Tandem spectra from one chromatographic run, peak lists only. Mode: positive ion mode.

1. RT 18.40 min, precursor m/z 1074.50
548.311  49
560.324  100
978.133  58
1053.402  68
1053.608  53
1056.272  68
1056.705  57
1056.760  53
1064.559  53
1069.630  96
1070.129  61
1071.331  46
1071.668  53
1072.580  53

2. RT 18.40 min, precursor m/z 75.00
50.018  6
53.002  24
53.040  5
56.049  4
57.062  10
58.028  4
59.048  100
60.045  13
60.081  8
61.035  10
69.044  12
70.067  10
72.045  7
73.066  5

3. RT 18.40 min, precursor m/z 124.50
58.066  68
59.050  44
59.073  14
65.039  26
67.057  10
72.082  13
73.065  20
91.054  13
107.079  10
108.079  12
109.014  10
118.087  100
121.032  12
122.099  15

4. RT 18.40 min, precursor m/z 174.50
73.063  22
77.036  14
135.043  57
135.103  27
149.022  45
150.022  17
151.115  17
152.143  19
153.090  22
158.098  20
158.152  100
163.040  28
163.120  17
170.095  18

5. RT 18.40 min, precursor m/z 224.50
57.069  18
77.037  25
91.052  30
93.067  18
133.096  20
145.099  23
149.021  100
159.065  26
165.054  22
204.137  18
205.157  90
207.163  27
217.109  29
220.180  33

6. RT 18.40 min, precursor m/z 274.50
57.069  8
67.054  5
69.070  4
81.068  4
95.085  6
107.076  6
133.095  4
149.023  100
150.026  11
179.142  5
205.087  8
247.228  6
256.298  11
270.314  13

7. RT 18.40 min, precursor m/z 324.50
89.060  22
133.089  29
147.081  67
151.098  59
163.076  22
277.220  35
281.243  21
291.254  100
292.259  28
304.303  75
309.226  27
313.235  24
317.209  49
321.239  24

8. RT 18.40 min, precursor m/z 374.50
89.061  20
133.087  26
147.080  15
149.025  33
163.076  27
177.112  14
195.124  25
279.234  19
335.283  100
336.280  32
337.290  17
355.228  19
357.273  19
363.250  17

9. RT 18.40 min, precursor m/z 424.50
221.153  15
279.233  100
280.237  26
390.268  24
400.347  35
401.188  18
401.340  18
407.278  28
408.286  19
409.298  15
412.345  17
417.262  88
418.265  25
419.264  15

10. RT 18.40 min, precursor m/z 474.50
184.072  65
279.232  59
341.017  43
445.118  44
450.351  49
451.315  27
451.362  36
461.290  100
463.295  32
464.313  33
465.360  40
467.276  85
467.352  40
468.379  32

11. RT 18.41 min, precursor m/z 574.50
227.201  19
489.315  25
495.394  24
512.418  59
513.415  18
539.402  22
555.344  43
556.443  40
560.313  73
561.318  46
562.317  16
564.438  18
571.342  65
572.369  100

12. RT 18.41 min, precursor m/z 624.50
355.071  30
533.347  26
556.444  71
557.444  24
600.455  35
603.411  28
610.188  46
611.188  22
612.185  24
616.181  63
617.180  20
620.439  100
621.433  71
622.447  55

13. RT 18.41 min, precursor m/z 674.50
133.086  7
577.375  20
600.471  30
601.469  11
616.176  14
621.397  6
647.442  18
648.446  7
651.262  12
653.277  5
664.468  100
665.383  10
665.468  43
666.466  19

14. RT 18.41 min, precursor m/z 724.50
133.087  6
184.074  34
621.398  13
644.495  25
645.506  8
665.426  10
691.458  19
692.473  7
703.576  44
704.577  30
705.578  7
708.491  100
709.493  56
710.490  20

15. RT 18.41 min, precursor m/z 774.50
133.086  7
184.073  13
688.526  24
689.528  10
735.485  9
752.518  100
753.516  51
754.524  16
756.561  14
757.557  9
758.224  14
758.570  7
763.440  9
769.505  7

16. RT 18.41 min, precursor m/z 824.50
184.073  26
564.492  17
732.553  29
806.559  97
807.572  65
811.512  70
812.514  52
813.497  26
814.556  16
817.463  100
818.471  37
819.468  22
820.527  18
821.483  18

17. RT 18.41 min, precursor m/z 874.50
546.333  27
560.310  36
586.506  24
616.177  30
776.573  34
777.592  24
852.542  24
854.575  26
857.535  45
861.507  100
862.583  25
866.522  30
867.464  24
869.259  28

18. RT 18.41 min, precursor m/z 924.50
548.322  72
560.320  77
808.274  69
824.254  67
870.313  74
884.208  85
902.853  64
905.297  65
905.532  100
906.279  81
906.558  98
907.253  65
908.066  70
916.616  65

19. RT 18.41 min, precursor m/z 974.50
616.186  80
950.557  70
952.802  64
954.577  77
956.156  97
958.180  100
959.455  93
960.614  74
960.678  65
964.426  58
965.376  77
966.543  77
969.109  65
971.868  71

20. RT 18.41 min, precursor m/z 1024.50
546.328  54
560.320  43
970.112  65
1002.138  42
1002.753  42
1004.613  47
1006.103  47
1006.704  63
1010.087  63
1012.629  42
1012.807  52
1017.360  40
1018.527  100
1019.677  47

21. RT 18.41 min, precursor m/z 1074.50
958.185  75
1052.022  86
1054.274  71
1055.688  64
1056.452  86
1058.803  100
1059.649  68
1060.591  79
1061.375  64
1066.423  71
1066.548  71
1069.635  65
1070.509  79
1072.429  86

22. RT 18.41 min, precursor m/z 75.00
51.026  4
53.002  17
53.039  5
55.054  8
58.065  5
59.048  100
60.049  10
60.080  10
61.028  14
68.047  4
69.043  17
70.062  6
72.043  8
72.077  3

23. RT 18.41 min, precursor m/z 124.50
58.065  39
59.050  44
59.072  17
65.037  13
72.082  23
73.065  29
77.039  12
91.053  15
93.055  11
114.090  10
118.086  100
119.088  14
121.029  16
122.094  24

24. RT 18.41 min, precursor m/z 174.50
59.048  15
73.063  19
102.088  13
107.049  14
112.896  14
135.040  17
135.104  25
149.022  57
152.144  13
158.103  13
158.152  100
162.111  20
163.122  15
170.096  12

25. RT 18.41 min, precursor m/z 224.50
67.053  17
77.036  21
91.053  20
93.068  18
119.085  23
149.021  100
159.063  24
165.053  31
177.055  26
195.118  17
205.157  75
207.167  25
211.210  17
220.181  23

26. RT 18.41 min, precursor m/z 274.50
57.069  10
67.054  5
81.069  7
95.086  5
107.082  5
119.084  4
121.028  7
149.023  100
150.027  13
201.046  5
205.084  6
253.207  4
256.295  11
270.313  6

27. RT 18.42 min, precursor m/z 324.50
133.091  31
147.082  75
151.099  50
213.152  21
277.221  44
291.256  100
292.259  29
295.229  28
303.238  22
304.300  70
305.302  21
309.241  28
313.239  31
317.211  46

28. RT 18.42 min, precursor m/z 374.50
89.061  19
133.087  27
149.024  20
163.076  18
195.125  24
239.152  19
335.283  100
336.289  28
355.077  18
355.228  20
356.351  15
357.269  16
363.255  22
367.229  21

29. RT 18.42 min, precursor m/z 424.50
85.027  17
279.232  100
280.230  27
390.265  16
400.344  74
401.345  34
407.272  40
408.283  22
409.288  19
411.292  21
412.341  17
415.287  16
417.261  75
418.273  19

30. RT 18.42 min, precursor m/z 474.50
104.107  27
184.072  61
279.234  61
341.017  64
429.092  30
445.122  51
450.355  66
451.358  59
461.289  100
462.289  37
464.314  43
467.278  85
467.353  34
468.293  28

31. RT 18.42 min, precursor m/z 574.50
184.073  21
489.323  19
495.392  27
512.418  75
513.419  29
539.390  26
555.345  47
556.444  47
557.441  18
560.315  87
561.319  42
562.325  19
571.343  81
572.371  100

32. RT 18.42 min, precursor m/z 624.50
355.071  25
533.349  22
539.417  16
556.445  52
557.444  21
600.458  19
603.407  31
610.188  37
611.181  24
616.178  45
617.178  23
620.441  100
621.437  56
622.446  27

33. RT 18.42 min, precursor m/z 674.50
133.085  7
577.370  19
578.378  6
600.471  30
601.473  11
616.180  11
617.172  8
621.398  6
647.443  14
648.438  7
651.248  13
664.466  100
665.468  48
666.458  21

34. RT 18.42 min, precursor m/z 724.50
184.073  35
621.397  12
622.390  5
644.486  32
645.504  6
682.459  7
691.458  14
692.474  5
703.573  51
704.576  29
705.585  9
708.488  100
709.491  50
710.497  13

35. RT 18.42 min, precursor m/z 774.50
184.074  14
688.525  29
689.529  11
709.450  9
735.496  11
752.518  100
753.516  65
754.511  24
755.511  7
756.558  13
757.544  8
760.232  8
767.528  8
768.527  9

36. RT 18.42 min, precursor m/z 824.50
184.073  29
732.547  54
733.554  20
800.566  18
802.495  18
806.566  100
807.587  30
811.512  32
812.514  47
813.491  24
814.540  21
817.403  20
817.468  70
818.484  49

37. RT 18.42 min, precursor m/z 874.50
546.330  38
579.532  26
660.443  29
850.768  27
851.471  36
851.789  49
861.489  100
862.714  27
865.477  42
866.543  46
867.660  32
869.564  41
870.537  33
871.423  35

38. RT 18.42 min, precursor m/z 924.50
690.388  54
694.373  58
748.337  63
820.599  63
824.251  59
905.515  100
906.517  72
906.870  64
907.245  90
912.437  97
914.436  62
916.422  77
921.505  59
922.481  75

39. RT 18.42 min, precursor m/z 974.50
548.314  81
560.315  67
616.172  62
752.332  62
952.392  60
954.614  73
956.635  93
958.193  67
958.638  93
960.617  100
961.483  77
961.580  67
965.517  60
968.678  81

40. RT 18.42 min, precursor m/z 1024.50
548.311  100
560.307  51
958.172  91
960.145  49
1002.610  46
1007.504  46
1009.367  64
1011.567  85
1014.626  57
1016.068  79
1016.865  100
1018.450  50
1018.625  57
1022.474  64

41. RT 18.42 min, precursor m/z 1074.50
548.313  55
560.312  62
992.111  82
1052.578  43
1055.577  51
1057.533  45
1057.675  88
1061.605  40
1062.848  43
1063.418  45
1064.714  54
1065.624  100
1069.574  45
1069.955  40

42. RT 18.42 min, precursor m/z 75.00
53.003  9
53.039  4
54.036  3
56.049  7
58.031  4
58.066  5
59.050  100
60.046  13
60.081  6
61.032  15
65.036  5
69.043  29
70.065  3
72.080  7

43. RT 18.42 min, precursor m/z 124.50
58.064  68
59.049  57
59.072  24
65.038  28
72.080  14
73.064  40
79.055  13
91.052  17
114.091  17
118.086  100
119.085  17
120.084  12
121.026  19
122.097  23

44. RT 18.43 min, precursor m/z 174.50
73.064  19
93.063  19
102.090  22
105.068  22
107.047  27
133.064  20
133.095  16
135.041  50
135.102  30
149.022  64
157.087  18
158.151  100
162.113  21
170.092  22

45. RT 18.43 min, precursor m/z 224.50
69.070  15
141.004  18
145.102  18
149.023  81
159.065  30
177.055  18
205.160  100
206.163  26
207.169  16
209.108  16
217.107  28
219.173  20
220.186  28
222.118  17

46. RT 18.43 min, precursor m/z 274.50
57.069  7
67.053  6
81.071  6
95.085  7
149.023  100
150.026  12
151.108  5
179.143  5
205.085  8
253.216  8
256.297  14
259.203  6
270.278  6
270.316  8

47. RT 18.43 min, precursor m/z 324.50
89.060  25
147.080  51
151.096  36
277.216  25
291.249  100
292.251  31
295.222  28
303.230  36
304.298  77
305.299  30
309.241  25
313.235  32
317.209  39
321.239  25

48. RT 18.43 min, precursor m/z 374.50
85.026  24
89.059  27
133.086  32
149.023  45
163.075  19
335.280  100
336.282  24
341.271  24
355.227  17
357.257  20
363.245  20
365.142  17
365.275  17
367.225  21

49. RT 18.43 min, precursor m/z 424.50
85.027  20
133.086  11
279.232  85
280.233  24
390.268  14
391.276  15
400.343  100
401.192  11
401.343  42
407.275  32
408.282  12
409.290  11
417.263  45
419.278  11

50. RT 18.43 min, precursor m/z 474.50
184.073  63
279.231  70
341.019  33
429.089  26
445.126  38
450.356  70
451.356  66
461.287  83
462.294  29
464.309  31
467.274  100
467.359  36
468.282  42
468.363  32

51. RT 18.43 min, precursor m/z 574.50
184.074  25
489.324  23
495.395  35
512.417  81
513.424  27
539.391  26
555.343  51
556.433  39
557.449  21
560.311  79
561.326  31
562.330  24
571.343  69
572.373  100

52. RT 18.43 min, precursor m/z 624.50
355.066  26
533.336  20
556.442  43
557.436  21
600.467  14
603.408  23
610.186  34
611.180  26
612.180  19
616.178  40
617.180  16
620.436  100
621.440  36
622.441  33

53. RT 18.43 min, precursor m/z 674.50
133.085  6
577.369  18
578.379  7
600.468  34
601.472  10
616.172  9
621.398  10
647.434  20
651.258  10
662.403  6
664.462  100
665.467  47
666.467  21
667.429  7

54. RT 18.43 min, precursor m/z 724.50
133.084  8
184.074  43
621.395  18
644.500  24
645.490  13
665.419  7
691.467  13
701.377  7
703.577  60
704.577  31
705.581  7
708.489  100
709.489  55
710.469  13

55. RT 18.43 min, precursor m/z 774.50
184.075  21
688.522  23
689.527  15
709.444  9
735.485  12
752.518  100
753.510  63
754.513  23
756.547  17
757.550  11
758.238  11
759.224  14
760.228  13
768.491  12

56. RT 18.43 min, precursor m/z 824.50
184.073  27
732.542  43
733.546  22
804.531  22
806.570  100
807.565  38
808.566  24
810.495  21
811.523  65
812.519  44
813.542  30
817.474  59
818.475  50
820.498  31

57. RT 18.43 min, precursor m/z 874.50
548.304  53
776.573  75
852.550  47
853.526  61
855.540  52
856.536  77
859.452  55
861.492  100
862.508  70
862.610  59
863.476  39
863.625  54
868.524  63
870.504  56

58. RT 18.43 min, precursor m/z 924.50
548.311  49
692.393  63
901.472  56
902.422  59
905.482  61
905.545  46
907.562  82
907.993  65
908.540  52
909.514  100
915.650  57
918.576  48
921.530  92
922.012  75

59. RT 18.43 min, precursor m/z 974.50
546.332  57
548.311  90
904.203  43
918.125  45
952.502  52
952.675  41
953.595  39
954.589  45
958.174  60
959.592  52
963.498  56
966.146  44
970.560  100
972.109  54

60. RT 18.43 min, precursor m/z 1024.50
546.334  71
548.318  76
560.320  100
1000.462  61
1004.151  76
1005.919  80
1009.555  77
1014.614  58
1014.794  69
1015.604  84
1016.518  61
1018.576  58
1019.568  77
1022.009  100

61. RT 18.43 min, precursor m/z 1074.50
532.343  58
546.327  89
560.311  68
692.374  38
741.510  32
1002.576  37
1051.634  38
1054.723  38
1057.097  43
1059.760  100
1061.528  50
1062.635  39
1066.654  39
1070.582  39

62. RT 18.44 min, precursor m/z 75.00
53.003  8
53.038  4
55.056  2
56.049  4
58.067  3
59.049  100
60.045  5
60.078  5
61.034  12
65.037  3
69.044  15
70.063  16
72.080  2
73.071  3

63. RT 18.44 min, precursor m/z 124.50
55.053  11
58.064  74
59.049  35
59.072  18
65.038  23
67.054  10
72.081  13
73.064  15
77.038  11
79.053  13
91.052  14
108.079  11
118.085  100
122.096  12

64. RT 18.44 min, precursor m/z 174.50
73.062  18
77.037  14
133.062  16
135.043  31
135.104  17
136.045  15
149.022  54
157.091  15
158.151  100
159.081  20
161.097  16
162.111  19
163.039  15
163.120  13

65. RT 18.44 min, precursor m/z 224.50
93.071  24
119.088  24
129.068  29
145.104  34
149.023  100
155.081  25
159.066  38
165.054  26
205.159  88
206.162  25
217.110  29
219.176  26
220.184  32
222.112  25

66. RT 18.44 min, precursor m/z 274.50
57.069  5
81.069  4
95.085  4
143.083  4
149.022  100
150.024  15
151.106  4
179.142  4
205.085  7
221.117  4
241.194  4
253.219  3
256.299  11
270.314  6

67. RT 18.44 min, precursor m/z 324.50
91.054  21
133.093  24
147.079  76
151.095  33
263.241  20
277.212  30
291.253  89
303.229  36
304.300  100
309.235  23
311.252  20
313.236  26
317.116  26
317.211  45

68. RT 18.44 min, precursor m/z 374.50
85.027  29
126.020  17
133.084  29
147.076  16
149.021  38
163.073  20
195.124  20
335.279  100
336.280  32
341.269  35
352.307  17
357.269  23
363.250  26
365.284  21

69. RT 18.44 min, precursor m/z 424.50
85.026  20
279.231  56
280.235  7
341.267  7
400.341  100
401.200  7
401.348  43
402.348  9
407.275  15
408.281  11
409.283  7
411.314  7
417.261  22
421.246  6

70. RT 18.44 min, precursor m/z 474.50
184.073  60
279.231  65
341.018  47
429.091  31
445.120  37
450.357  90
451.360  100
461.287  89
462.289  30
464.312  39
465.349  32
467.279  99
467.355  38
468.278  39

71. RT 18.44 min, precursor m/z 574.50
184.071  22
227.197  22
495.382  36
512.411  78
513.417  23
539.385  29
550.623  21
555.341  50
556.412  41
560.307  81
561.313  38
565.333  21
571.340  81
572.367  100

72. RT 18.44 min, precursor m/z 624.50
355.067  27
533.341  14
556.438  39
557.438  15
600.471  16
603.403  30
610.180  34
611.183  25
612.176  16
616.172  41
617.181  15
620.433  100
621.434  53
622.445  32

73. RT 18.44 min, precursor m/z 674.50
133.086  7
277.218  6
429.093  5
577.375  12
600.465  28
601.471  7
616.174  11
647.435  14
651.263  12
652.260  6
660.406  6
664.465  100
665.468  48
666.469  14

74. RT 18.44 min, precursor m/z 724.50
133.086  6
184.073  46
621.395  14
644.496  27
645.506  11
665.428  7
691.471  11
703.578  64
704.421  5
704.583  31
705.574  13
708.493  100
709.492  54
710.491  13

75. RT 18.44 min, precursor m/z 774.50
184.072  19
548.318  10
665.428  11
688.526  37
689.531  16
735.496  11
752.522  100
753.521  53
754.521  11
755.515  8
756.550  22
758.230  21
759.231  12
768.502  15

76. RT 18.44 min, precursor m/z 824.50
184.072  41
732.541  62
802.371  25
806.567  100
807.562  63
808.572  31
811.524  62
812.511  56
813.447  29
816.526  34
817.472  95
818.473  56
819.458  51
820.504  45

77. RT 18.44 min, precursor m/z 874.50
546.328  83
548.309  71
776.569  66
851.469  59
852.510  59
854.548  90
855.540  65
861.511  100
862.511  100
862.606  46
864.598  60
866.503  48
870.543  50
872.523  62

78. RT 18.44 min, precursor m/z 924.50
546.334  79
548.320  67
692.380  65
796.318  72
810.310  62
904.837  77
906.529  91
907.254  69
908.543  66
913.234  77
914.611  75
915.532  100
917.566  61
922.363  61

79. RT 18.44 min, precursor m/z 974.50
336.688  35
468.570  27
472.568  33
542.534  31
546.333  100
547.326  47
548.313  91
562.490  30
616.178  31
618.465  33
826.279  31
958.556  47
961.632  31
968.599  47

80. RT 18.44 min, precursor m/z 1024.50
546.323  51
548.311  87
560.325  54
976.173  59
1001.488  51
1003.381  54
1003.517  48
1005.626  54
1008.624  94
1010.167  55
1015.606  97
1018.626  48
1021.517  48
1022.598  100

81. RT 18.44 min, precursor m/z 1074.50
546.339  81
548.314  71
560.312  100
958.155  74
968.265  48
1050.727  50
1052.297  67
1055.711  62
1056.599  75
1064.647  59
1066.626  61
1069.570  65
1069.654  56
1072.630  68

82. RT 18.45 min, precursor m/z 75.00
53.002  12
53.037  5
55.054  4
57.032  5
58.064  3
59.049  100
60.051  3
61.028  7
63.997  4
65.039  3
69.044  19
70.064  8
72.042  4
72.079  5

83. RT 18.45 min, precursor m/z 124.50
58.066  77
59.049  41
59.072  27
65.040  29
72.081  24
73.066  33
77.039  15
81.068  12
91.055  19
93.052  11
108.081  12
118.087  100
119.087  20
121.031  14

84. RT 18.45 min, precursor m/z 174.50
73.065  14
93.068  13
107.048  17
130.067  17
135.044  37
135.105  15
149.024  54
158.106  13
158.155  100
162.120  15
163.042  15
170.094  17
171.151  12
172.098  12

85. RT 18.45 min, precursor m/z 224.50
91.054  36
93.071  26
111.116  24
129.067  27
149.025  95
159.067  51
165.054  28
177.131  24
205.158  100
206.165  42
207.174  28
217.110  35
219.179  25
220.183  39

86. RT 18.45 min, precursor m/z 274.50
57.068  5
95.083  4
107.079  4
121.026  4
133.097  4
149.022  100
150.025  13
179.142  4
201.044  4
205.084  7
253.212  3
256.299  12
270.280  4
270.314  7

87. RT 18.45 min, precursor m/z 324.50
147.080  81
151.095  37
277.215  32
291.250  100
295.225  24
303.230  66
304.300  91
305.303  26
307.244  28
309.180  34
313.244  41
317.118  41
317.209  45
321.239  30

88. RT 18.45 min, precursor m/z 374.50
85.029  63
89.060  20
126.021  18
133.086  28
149.023  42
163.073  24
195.123  31
279.234  19
335.280  100
336.282  25
341.265  45
351.195  18
357.268  17
363.248  17

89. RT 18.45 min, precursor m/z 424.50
85.029  19
133.086  5
279.232  34
280.235  9
341.266  9
400.342  100
401.347  49
402.347  11
407.278  14
408.281  8
409.286  6
412.346  4
415.310  5
417.256  16

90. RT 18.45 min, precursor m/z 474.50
184.074  58
279.231  69
341.019  39
429.088  27
445.120  44
450.358  85
451.358  89
461.285  56
464.312  59
465.335  34
467.275  100
467.356  32
468.278  27
469.273  28

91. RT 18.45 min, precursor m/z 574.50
133.083  22
227.198  22
489.311  30
512.414  65
513.416  21
539.397  27
555.346  50
556.437  57
559.383  27
560.311  89
561.315  62
562.312  23
571.336  100
572.362  95

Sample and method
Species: Homo sapiens
Acquired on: TripleTOF 5600+
Study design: Serum metabolomics of patients with non-alcoholic steatohepatitis (NASH) and patients with hepatocellular carcinoma arising on a NASH background (NASH-HCC). The study looks for metabolites and pathways that separate the two groups.
Material: serum
Method: SWATH positive mode
Clinical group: NASH with hepatocellular carcinoma
Study: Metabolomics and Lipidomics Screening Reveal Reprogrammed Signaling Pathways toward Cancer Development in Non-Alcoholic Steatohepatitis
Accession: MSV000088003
